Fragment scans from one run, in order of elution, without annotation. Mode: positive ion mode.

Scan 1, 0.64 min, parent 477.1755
{{128.002, 5} / {146.011, 7} / {164.023, 11} / {218.069, 5} / {236.080, 13} / {243.133, 7} / {258.069, 50} / {276.075, 100} / {277.080, 9} / {294.087, 32} / {347.112, 10} / {459.167, 13} / {460.168, 5} / {477.178, 29}}

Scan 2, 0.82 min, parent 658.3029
{{102.052, 3} / {141.100, 9} / {155.083, 3} / {169.097, 17} / {173.091, 15} / {201.087, 22} / {258.102, 7} / {258.144, 100} / {259.150, 13} / {312.122, 6} / {329.184, 13} / {330.128, 24} / {331.133, 7} / {358.125, 3} / {401.161, 8} / {498.217, 4} / {569.253, 3}}

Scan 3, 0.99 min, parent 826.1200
{{146.058, 2} / {188.069, 28} / {189.073, 4} / {205.097, 15} / {206.100, 3} / {540.007, 1} / {621.894, 2} / {622.028, 100} / {623.031, 13} / {624.029, 2}}

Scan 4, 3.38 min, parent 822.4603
{{114.056, 7} / {141.102, 11} / {169.098, 21} / {229.118, 8} / {240.131, 12} / {243.097, 85} / {244.099, 19} / {266.152, 6} / {309.190, 6} / {311.173, 7} / {314.173, 20} / {315.174, 5} / {337.185, 16} / {338.192, 5} / {342.166, 100} / {343.167, 18} / {344.172, 6} / {408.225, 5} / {413.205, 48} / {414.210, 11} / {439.274, 6} / {448.273, 15} / {448.770, 10} / {479.262, 7} / {532.316, 17} / {532.813, 8} / {585.370, 16} / {616.370, 24} / {616.864, 23} / {617.363, 12} / {617.877, 5} / {647.352, 7} / {651.890, 10} / {652.384, 8} / {656.405, 7} / {822.457, 68}}

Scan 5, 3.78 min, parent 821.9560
{{181.062, 4} / {199.072, 8} / {203.100, 4} / {217.078, 6} / {242.107, 4} / {244.162, 5} / {256.162, 5} / {260.129, 5} / {270.108, 20} / {271.109, 4} / {288.120, 56} / {289.118, 8} / {331.162, 4} / {331.200, 5} / {341.144, 7} / {343.165, 5} / {359.158, 100} / {360.156, 18} / {361.162, 5} / {412.187, 7} / {459.290, 5} / {472.241, 48} / {473.248, 14} / {474.247, 5} / {494.281, 8} / {494.783, 5} / {501.274, 6} / {511.261, 5} / {529.258, 4} / {543.279, 40} / {544.276, 10} / {642.883, 4} / {656.372, 5} / {657.355, 6} / {658.364, 4} / {821.954, 65}}

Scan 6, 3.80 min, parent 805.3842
{{84.083, 3} / {120.082, 8} / {129.102, 50} / {130.085, 3} / {147.111, 8} / {157.095, 3} / {201.124, 3} / {209.094, 5} / {213.087, 5} / {226.118, 22} / {227.122, 4} / {244.127, 27} / {245.132, 4} / {262.140, 11} / {263.133, 3} / {326.169, 4} / {337.152, 5} / {355.160, 9} / {356.159, 4} / {373.168, 4} / {409.211, 7} / {496.241, 11} / {524.238, 3} / {542.242, 4} / {585.262, 5} / {597.289, 8} / {598.297, 3} / {619.818, 4} / {641.317, 4} / {683.348, 7} / {683.852, 4} / {696.360, 5} / {698.344, 5} / {743.369, 3} / {796.384, 5} / {805.384, 100}}

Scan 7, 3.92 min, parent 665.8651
{{86.097, 4} / {120.082, 4} / {125.071, 4} / {129.103, 10} / {136.079, 5} / {181.063, 5} / {185.092, 7} / {199.070, 10} / {217.084, 4} / {230.113, 5} / {242.111, 4} / {252.102, 5} / {256.140, 6} / {256.166, 9} / {260.124, 4} / {270.107, 19} / {271.113, 4} / {284.144, 4} / {288.118, 33} / {289.121, 5} / {306.142, 6} / {325.159, 4} / {343.157, 5} / {359.156, 32} / {360.155, 6} / {403.192, 5} / {412.191, 4} / {430.191, 4} / {472.243, 12} / {543.279, 13} / {622.031, 100} / {623.028, 11} / {663.334, 4}}

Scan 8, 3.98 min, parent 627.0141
{{84.043, 3} / {120.081, 8} / {129.101, 5} / {141.064, 3} / {141.100, 4} / {159.089, 3} / {311.205, 4} / {477.998, 4} / {479.988, 4} / {541.997, 5} / {559.027, 4} / {623.032, 18} / {624.033, 100} / {625.041, 15}}

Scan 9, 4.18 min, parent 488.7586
{{84.082, 6} / {120.080, 100} / {121.084, 12} / {122.089, 3} / {129.067, 4} / {129.102, 34} / {130.102, 4} / {140.072, 3} / {152.056, 3} / {157.095, 5} / {191.118, 4} / {200.141, 3} / {202.067, 3} / {217.121, 3} / {219.115, 7} / {226.120, 5} / {228.135, 11} / {242.184, 10} / {244.133, 4} / {261.124, 12} / {272.125, 4} / {276.134, 5} / {315.166, 3} / {332.160, 5} / {357.208, 4} / {359.160, 3} / {376.187, 8} / {389.187, 4}}

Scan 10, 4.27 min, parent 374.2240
{{86.061, 4} / {86.096, 4} / {114.057, 3} / {120.080, 100} / {121.082, 7} / {129.063, 4} / {129.101, 7} / {130.087, 11} / {147.113, 18} / {191.116, 12} / {219.113, 13} / {220.119, 3} / {228.134, 8} / {260.198, 9} / {261.123, 3} / {276.135, 9} / {347.210, 3}}

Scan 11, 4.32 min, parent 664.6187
{{86.096, 5} / {102.054, 8} / {104.052, 6} / {120.077, 5} / {127.030, 7} / {129.101, 12} / {136.077, 6} / {144.068, 7} / {157.135, 7} / {172.063, 19} / {175.117, 6} / {184.076, 5} / {197.131, 5} / {202.069, 5} / {211.143, 5} / {213.082, 4} / {216.082, 7} / {217.082, 5} / {242.186, 4} / {245.076, 23} / {256.167, 13} / {257.167, 5} / {287.089, 11} / {358.155, 4} / {416.133, 10} / {429.196, 4} / {448.238, 11} / {449.168, 9} / {454.223, 5} / {473.201, 5} / {540.023, 5} / {621.887, 5} / {622.026, 100} / {623.044, 9} / {624.023, 5} / {661.722, 5}}

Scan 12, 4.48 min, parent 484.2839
{{120.079, 11} / {127.032, 52} / {128.039, 17} / {129.051, 4} / {137.048, 4} / {141.048, 19} / {156.068, 5} / {158.073, 5} / {170.095, 4} / {185.037, 14} / {202.064, 100} / {203.066, 6} / {204.058, 4} / {216.078, 5} / {316.119, 4} / {422.288, 4} / {466.275, 78} / {467.277, 28} / {468.276, 9} / {482.263, 5}}

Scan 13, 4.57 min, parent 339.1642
{{127.032, 100} / {128.039, 15} / {129.028, 4} / {145.093, 3} / {146.099, 2} / {150.130, 2} / {158.096, 3} / {160.110, 4} / {161.084, 2} / {173.120, 2} / {174.091, 3} / {186.091, 2} / {187.136, 3} / {188.139, 2} / {201.052, 3} / {202.060, 2} / {216.141, 2} / {218.075, 2} / {246.153, 3} / {260.126, 5} / {274.144, 2} / {284.197, 5} / {302.211, 10} / {303.231, 2} / {310.179, 2} / {312.198, 3} / {314.211, 2} / {334.165, 16} / {335.168, 3}}

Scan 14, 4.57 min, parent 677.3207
{{70.066, 3} / {120.081, 2} / {129.100, 4} / {202.066, 6} / {334.167, 4} / {335.168, 3} / {409.177, 2} / {448.231, 6} / {449.226, 3} / {458.258, 6} / {462.248, 3} / {476.265, 100} / {477.269, 39} / {478.272, 13} / {677.314, 11}}

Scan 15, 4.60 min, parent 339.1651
{{127.032, 100} / {128.037, 13} / {129.026, 5} / {145.084, 2} / {158.093, 3} / {159.109, 3} / {160.115, 3} / {201.056, 3} / {218.090, 2} / {247.119, 2} / {260.126, 11} / {293.125, 3} / {302.209, 5} / {308.150, 2} / {310.184, 4} / {312.196, 3} / {320.153, 4} / {321.155, 2} / {330.207, 2} / {334.165, 15} / {335.165, 4}}

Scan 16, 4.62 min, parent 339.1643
{{127.032, 100} / {128.038, 28} / {129.028, 7} / {129.071, 4} / {139.028, 4} / {145.106, 4} / {149.097, 4} / {158.082, 4} / {158.096, 4} / {202.125, 4} / {244.130, 4} / {320.154, 5} / {334.167, 20} / {335.165, 5}}

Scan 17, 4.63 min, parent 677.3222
{{120.081, 12} / {129.102, 6} / {136.076, 4} / {202.067, 5} / {334.163, 6} / {409.180, 4} / {448.234, 4} / {458.252, 5} / {459.256, 4} / {462.248, 11} / {463.256, 5} / {476.182, 4} / {476.266, 100} / {477.266, 41} / {478.269, 10} / {622.033, 5} / {677.326, 9}}

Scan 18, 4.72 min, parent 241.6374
{{82.050, 3} / {93.070, 3} / {95.061, 7} / {96.071, 3} / {98.005, 11} / {100.021, 4} / {105.071, 5} / {107.087, 4} / {109.088, 3} / {109.103, 4} / {113.016, 6} / {121.062, 5} / {123.079, 8} / {127.032, 52} / {128.040, 100} / {129.043, 11} / {130.034, 4} / {133.101, 3} / {137.096, 3} / {139.032, 21} / {141.048, 57} / {142.050, 7} / {143.042, 5} / {154.044, 10} / {155.051, 10} / {156.059, 34} / {157.042, 7} / {158.077, 4} / {165.091, 3} / {167.027, 13} / {185.037, 26} / {202.016, 3} / {202.064, 92} / {203.066, 8} / {204.058, 6} / {219.172, 3}}

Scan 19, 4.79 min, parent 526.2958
{{95.086, 3} / {107.086, 3} / {119.083, 2} / {127.033, 6} / {128.040, 3} / {139.030, 5} / {141.047, 4} / {154.044, 6} / {156.059, 15} / {158.076, 5} / {182.038, 3} / {185.035, 6} / {198.069, 14} / {199.068, 3} / {200.051, 4} / {200.084, 4} / {202.064, 28} / {205.191, 3} / {226.065, 6} / {244.075, 71} / {245.077, 6} / {246.072, 3} / {265.215, 3} / {449.248, 2} / {466.271, 3} / {490.273, 3} / {508.186, 3} / {508.285, 100} / {509.287, 37} / {510.289, 8}}

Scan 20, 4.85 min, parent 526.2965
{{121.100, 4} / {135.116, 4} / {141.048, 5} / {148.005, 6} / {156.058, 11} / {198.068, 5} / {199.146, 3} / {200.088, 4} / {202.063, 17} / {216.084, 3} / {244.075, 79} / {245.076, 12} / {246.073, 3} / {319.243, 3} / {337.250, 14} / {413.266, 5} / {419.191, 6} / {420.195, 4} / {426.202, 4} / {433.709, 3} / {444.255, 5} / {462.268, 17} / {463.276, 7} / {466.277, 3} / {474.245, 57} / {474.748, 43} / {475.248, 11} / {483.243, 4} / {483.751, 5} / {484.250, 9} / {490.271, 3} / {502.257, 5} / {508.283, 100} / {509.289, 31} / {510.285, 9} / {511.287, 4}}

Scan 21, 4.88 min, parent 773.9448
{{126.021, 3} / {208.063, 2} / {209.131, 1} / {227.143, 2} / {319.243, 4} / {337.253, 22} / {338.257, 5} / {352.159, 1} / {462.268, 100} / {463.271, 30} / {464.270, 9} / {465.269, 2} / {480.279, 28} / {481.281, 8} / {482.280, 3} / {498.289, 15} / {499.293, 4} / {500.292, 1} / {516.300, 4} / {517.303, 2}}

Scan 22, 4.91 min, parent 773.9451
{{126.021, 3} / {199.148, 1} / {208.063, 2} / {209.131, 1} / {213.165, 1} / {227.143, 3} / {319.241, 4} / {320.245, 1} / {337.252, 22} / {338.255, 6} / {352.162, 1} / {462.268, 100} / {463.271, 28} / {464.268, 10} / {465.267, 2} / {480.279, 28} / {481.281, 8} / {482.282, 2} / {498.288, 13} / {499.291, 4} / {500.290, 1} / {516.298, 4} / {517.297, 1}}

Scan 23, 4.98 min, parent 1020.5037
{{120.083, 6} / {242.154, 4} / {261.122, 33} / {262.129, 7} / {276.137, 8} / {284.196, 4} / {332.159, 23} / {333.165, 8} / {369.124, 7} / {389.183, 100} / {390.187, 21} / {391.197, 4} / {440.163, 5} / {502.268, 61} / {503.267, 21} / {554.208, 14} / {554.258, 4} / {615.352, 22} / {616.349, 5} / {667.288, 10} / {716.397, 11} / {738.330, 8} / {910.419, 9} / {1011.500, 5} / {1011.998, 4} / {1020.494, 10}}

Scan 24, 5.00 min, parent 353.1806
{{127.032, 100} / {128.038, 12} / {129.030, 6} / {158.095, 3} / {159.102, 3} / {174.087, 3} / {174.122, 3} / {185.036, 3} / {244.168, 3} / {288.156, 4} / {292.120, 3} / {302.217, 3} / {310.180, 3} / {312.200, 4}}

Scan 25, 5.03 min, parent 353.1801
{{127.032, 100} / {128.037, 9} / {129.027, 6} / {145.102, 2} / {146.108, 2} / {158.095, 4} / {159.104, 2} / {160.113, 2} / {173.082, 3} / {173.117, 3} / {174.094, 4} / {187.100, 2} / {188.108, 3} / {188.142, 5} / {201.055, 3} / {216.136, 4} / {217.074, 4} / {218.077, 4} / {219.083, 2} / {232.132, 6} / {244.134, 3} / {260.127, 9} / {261.140, 2} / {292.121, 3} / {306.133, 2} / {316.150, 3} / {334.165, 27} / {335.171, 7} / {336.167, 2}}

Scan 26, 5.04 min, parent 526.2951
{{127.032, 11} / {128.039, 3} / {139.031, 3} / {141.046, 10} / {149.096, 4} / {156.058, 14} / {158.074, 4} / {184.029, 3} / {185.038, 2} / {198.067, 8} / {199.075, 3} / {200.051, 4} / {200.086, 5} / {202.065, 27} / {203.068, 2} / {204.060, 3} / {216.079, 3} / {244.075, 100} / {245.077, 15} / {246.071, 6} / {263.200, 2} / {281.212, 8} / {382.207, 2} / {433.185, 3} / {464.275, 2} / {480.293, 3} / {508.285, 98} / {509.286, 35} / {510.289, 7} / {524.282, 9}}

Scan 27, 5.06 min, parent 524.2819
{{127.032, 11} / {128.040, 3} / {139.032, 3} / {141.044, 3} / {156.058, 5} / {158.069, 3} / {184.072, 2} / {185.042, 3} / {198.073, 4} / {200.085, 8} / {202.064, 26} / {203.066, 3} / {216.078, 2} / {219.174, 3} / {226.069, 2} / {243.064, 3} / {244.074, 100} / {245.074, 9} / {246.077, 6} / {263.198, 4} / {281.211, 10} / {282.218, 3} / {398.172, 6} / {433.192, 4} / {506.274, 2} / {508.284, 38} / {509.294, 5} / {524.281, 25}}

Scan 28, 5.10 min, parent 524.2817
{{127.032, 4} / {127.111, 2} / {137.095, 1} / {139.031, 1} / {141.046, 4} / {154.042, 2} / {156.057, 3} / {158.076, 2} / {184.030, 2} / {185.035, 2} / {198.071, 2} / {200.082, 4} / {202.064, 16} / {203.068, 3} / {219.175, 2} / {221.194, 2} / {226.065, 3} / {244.009, 1} / {244.075, 88} / {245.076, 8} / {246.072, 4} / {263.202, 6} / {281.211, 18} / {282.216, 3} / {356.169, 1} / {380.161, 2} / {398.175, 12} / {399.176, 2} / {400.183, 2} / {433.191, 2} / {480.287, 2} / {482.235, 1} / {506.275, 1} / {508.332, 3} / {522.306, 1} / {524.279, 100}}

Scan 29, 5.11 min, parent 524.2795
{{127.032, 4} / {127.110, 3} / {128.039, 2} / {137.097, 2} / {139.032, 2} / {141.047, 3} / {147.115, 1} / {156.060, 5} / {158.074, 3} / {179.144, 2} / {184.030, 2} / {185.038, 2} / {198.070, 4} / {200.051, 2} / {200.084, 5} / {202.064, 21} / {203.067, 3} / {219.173, 3} / {226.064, 2} / {243.065, 1} / {244.075, 100} / {245.077, 9} / {246.072, 6} / {263.199, 5} / {264.207, 2} / {281.211, 17} / {282.216, 3} / {354.180, 1} / {398.174, 18} / {399.178, 5} / {400.177, 2} / {433.184, 1} / {480.289, 1} / {482.265, 1} / {508.318, 2} / {524.279, 100}}

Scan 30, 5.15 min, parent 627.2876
{{202.064, 17} / {256.100, 11} / {408.220, 58} / {409.228, 37} / {410.232, 7} / {426.234, 51} / {427.238, 27} / {428.225, 7} / {429.256, 6} / {450.248, 12} / {476.258, 5} / {542.012, 11} / {560.025, 10} / {609.272, 5} / {611.299, 5} / {624.035, 100} / {625.040, 24} / {627.290, 16}}

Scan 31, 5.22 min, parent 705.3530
{{86.097, 3} / {120.082, 3} / {202.066, 4} / {334.168, 4} / {375.213, 3} / {486.283, 4} / {504.171, 3} / {504.296, 100} / {505.301, 45} / {506.309, 10} / {705.356, 5}}

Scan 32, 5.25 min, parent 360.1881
{{127.033, 56} / {128.040, 100} / {129.042, 4} / {129.067, 6} / {130.036, 7} / {131.084, 5} / {135.082, 4} / {146.096, 4} / {159.115, 5} / {174.092, 5} / {178.161, 5} / {188.144, 9} / {216.139, 5} / {217.076, 5} / {232.128, 5} / {244.143, 4} / {246.140, 5} / {260.132, 5} / {292.120, 5} / {316.154, 5} / {334.163, 50} / {335.167, 9}}

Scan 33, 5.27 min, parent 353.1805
{{127.032, 100} / {128.037, 10} / {129.029, 7} / {146.099, 2} / {158.097, 3} / {159.104, 2} / {160.112, 2} / {173.083, 2} / {173.119, 1} / {174.090, 2} / {187.136, 2} / {188.143, 5} / {189.144, 2} / {201.057, 3} / {202.082, 2} / {215.170, 1} / {216.139, 3} / {217.072, 5} / {218.079, 2} / {232.134, 2} / {242.119, 1} / {244.132, 2} / {260.128, 6} / {269.105, 3} / {286.139, 1} / {287.115, 4} / {288.160, 2} / {292.114, 2} / {302.213, 2} / {305.128, 3} / {306.128, 1} / {310.180, 2} / {312.199, 2} / {334.165, 27} / {335.168, 6} / {338.175, 2}}

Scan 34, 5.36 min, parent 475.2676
{{321.243, 16} / {354.173, 5} / {355.173, 3} / {370.212, 3} / {473.252, 11} / {475.266, 100}}

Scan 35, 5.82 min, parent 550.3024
{{173.020, 4} / {184.074, 5} / {312.200, 5} / {314.221, 4} / {340.191, 5} / {358.202, 12} / {376.210, 5} / {396.213, 3} / {399.188, 4} / {414.236, 9} / {432.239, 25} / {433.231, 4} / {450.248, 100} / {451.252, 34} / {452.258, 4}}

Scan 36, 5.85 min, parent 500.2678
{{184.069, 3} / {230.089, 5} / {318.244, 8} / {319.250, 3} / {321.244, 4} / {352.195, 3} / {354.211, 37} / {355.213, 9} / {356.213, 2} / {370.202, 2} / {380.190, 10} / {382.205, 100} / {383.207, 27} / {384.209, 9} / {400.214, 14} / {401.213, 3}}

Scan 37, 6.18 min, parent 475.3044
{{104.107, 8} / {125.002, 2} / {137.046, 2} / {184.074, 37} / {185.078, 2} / {280.267, 3} / {321.243, 7} / {437.204, 3} / {460.272, 3} / {473.202, 3} / {473.286, 27} / {475.303, 100}}

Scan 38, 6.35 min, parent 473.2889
{{184.073, 12} / {361.201, 10} / {375.218, 7} / {391.235, 12} / {473.291, 100}}

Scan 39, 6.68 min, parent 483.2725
{{81.072, 2} / {83.087, 4} / {86.095, 3} / {98.984, 10} / {104.107, 8} / {105.109, 4} / {121.101, 5} / {123.055, 3} / {124.998, 5} / {131.084, 4} / {135.120, 5} / {155.010, 13} / {159.119, 3} / {173.021, 9} / {184.073, 72} / {185.076, 5} / {190.964, 2} / {237.223, 5} / {299.258, 5} / {311.258, 100} / {312.261, 27} / {313.263, 2} / {367.196, 4} / {381.174, 3} / {399.185, 2} / {400.193, 6} / {418.196, 4} / {464.307, 3}}

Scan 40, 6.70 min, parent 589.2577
{{88.039, 4} / {98.982, 6} / {120.965, 4} / {129.068, 3} / {133.100, 3} / {143.087, 3} / {145.102, 5} / {155.009, 3} / {159.115, 5} / {171.118, 5} / {173.022, 7} / {195.003, 4} / {207.997, 8} / {216.985, 3} / {228.980, 5} / {234.996, 4} / {311.238, 3} / {367.196, 25} / {368.193, 4} / {385.273, 32} / {386.276, 8} / {398.266, 4} / {407.257, 4} / {423.225, 3} / {425.269, 3} / {447.153, 3} / {487.219, 11} / {488.224, 3} / {503.187, 100} / {504.193, 28} / {505.233, 39} / {506.236, 8} / {521.198, 66} / {522.201, 22} / {523.209, 5} / {586.319, 4}}

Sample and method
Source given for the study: food metagenome
Acquired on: maXis
Study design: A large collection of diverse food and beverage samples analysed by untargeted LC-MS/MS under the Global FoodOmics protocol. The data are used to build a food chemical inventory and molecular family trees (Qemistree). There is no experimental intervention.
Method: dilution 1x
Material: silversides 12
Dataset: GFOP - subsets - Qemistree
Tags: food, global foodomics
